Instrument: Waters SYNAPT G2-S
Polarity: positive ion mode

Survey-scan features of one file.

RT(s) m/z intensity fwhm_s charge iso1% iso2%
1077 657.219 3.0e2 4 - - -
1077 451.346 4.0e2 6 - - -
1077 389.257 3.2e2 2 - - -
1077 373.759 3.1e2 2 - - -
1077 336.284 3.0e2 2 - - -
1077 490.415 5.8e2 4 - - -
1077 415.037 3.5e2 5 - - -
1077 353.051 3.1e2 3 - - -
1078 381.799 5.8e2 1 - - -
1078 429.277 4.9e2 3 - - -
1078 397.297 4.0e2 3 - - -
1078 456.943 3.4e2 4 - - -
1078 388.755 5.5e2 4 - - -
1078 370.295 4.5e2 2 - - -
1078 544.380 3.4e2 2 - - -
1078 634.396 3.0e2 1 - - -
1079 559.386 5.0e2 6 - - -
1079 207.033 4.4e2 6 - - -
1079 433.091 3.2e2 2 - - -
1079 458.816 3.0e2 12 - - -
1079 551.383 4.9e2 4 - - -
1079 499.299 3.1e2 2 - - -
1080 633.390 4.5e2 5 - - -
1080 428.784 3.4e2 4 - - -
1080 382.303 3.6e2 1 - - -
1080 564.347 6.1e2 14 - - -
1080 507.322 4.4e2 2 - - -
1080 370.292 4.1e2 1 - - -
1081 410.293 6.1e2 2 - - -
1081 488.331 3.5e2 4 - - -
1081 544.379 3.2e2 3 - - -
1081 444.352 5.1e2 1 - - -
1081 270.217 3.5e2 6 - - -
1081 454.439 3.2e2 2 - - -
1081 528.884 3.1e2 3 2 77 -
1082 499.294 3.9e2 2 - - -
1082 426.078 3.0e2 3 - - -
1082 564.340 3.9e2 2 - - -
1082 429.283 3.0e2 6 - - -
1083 474.320 4.8e2 2 - - -
1083 382.292 4.0e2 4 - - -
1083 363.310 3.0e2 3 - - -
1083 147.011 3.3e2 6 - - -
1083 410.792 4.3e2 9 - - -
1083 487.319 3.5e2 2 - - -
1083 444.307 3.2e2 3 - - -
1083 330.264 5.0e2 3 - - -
1083 507.332 3.4e2 3 - - -
1083 552.379 3.3e2 5 - - -
1083 279.094 4.8e2 1 - - -
1083 564.329 3.2e2 5 - - -
1084 545.346 3.7e2 6 - - -
1084 362.306 3.0e2 3 - - -
1084 329.251 4.3e2 7 - - -
1084 451.324 3.8e2 2 - - -
1084 563.428 3.6e2 1 - - -
1085 490.407 5.7e2 1 - - -
1085 545.341 3.4e2 2 - - -
1085 657.218 3.2e2 5 - - -
1085 454.439 3.1e2 4 - - -
1085 352.054 4.6e2 3 - - -
1085 370.296 4.0e2 1 - - -
1085 451.344 3.1e2 2 - - -
1086 563.364 3.0e2 3 - - -
1086 353.353 5.5e2 3 - - -
1086 407.222 5.0e2 9 - - -
1086 415.034 3.7e2 3 - - -
1086 506.848 3.1e2 6 - - -
1086 394.106 5.1e2 16 - - -
1087 474.325 6.0e2 11 - - -
1087 348.324 5.0e2 6 - - -
1087 341.268 3.9e2 2 - - -
1087 519.321 4.3e2 9 - - -
1087 463.255 5.3e2 3 - - -
1087 382.297 5.4e2 4 - - -
1087 633.390 5.4e2 6 - - -
1087 545.349 4.9e2 1 - - -
1087 507.338 3.8e2 2 - - -
1087 488.330 3.4e2 2 - - -
1087 499.293 3.1e2 9 - - -
1087 551.890 4.7e2 2 - - -
1087 551.327 3.6e2 4 - - -
1087 274.938 3.5e2 5 - - -
1087 336.346 3.3e2 2 - - -
1088 279.095 5.4e2 2 - - -
1088 388.755 4.3e2 6 - - -
1089 414.954 5.8e2 6 - - -
1089 559.385 4.2e2 7 - - -
1089 454.436 3.4e2 6 - - -
1089 551.391 4.7e2 2 - - -
1089 452.819 4.0e2 5 - - -
1089 347.275 3.1e2 3 - - -
1089 491.325 3.7e2 5 - - -
1091 381.802 4.9e2 6 - - -
1091 645.533 3.2e2 9 - - -
1091 420.970 3.0e2 4 - - -
1091 545.343 4.3e2 3 - - -
1091 410.795 3.4e2 3 - - -
1091 223.066 5.0e2 5 - - -
1091 397.297 3.9e2 9 - - -
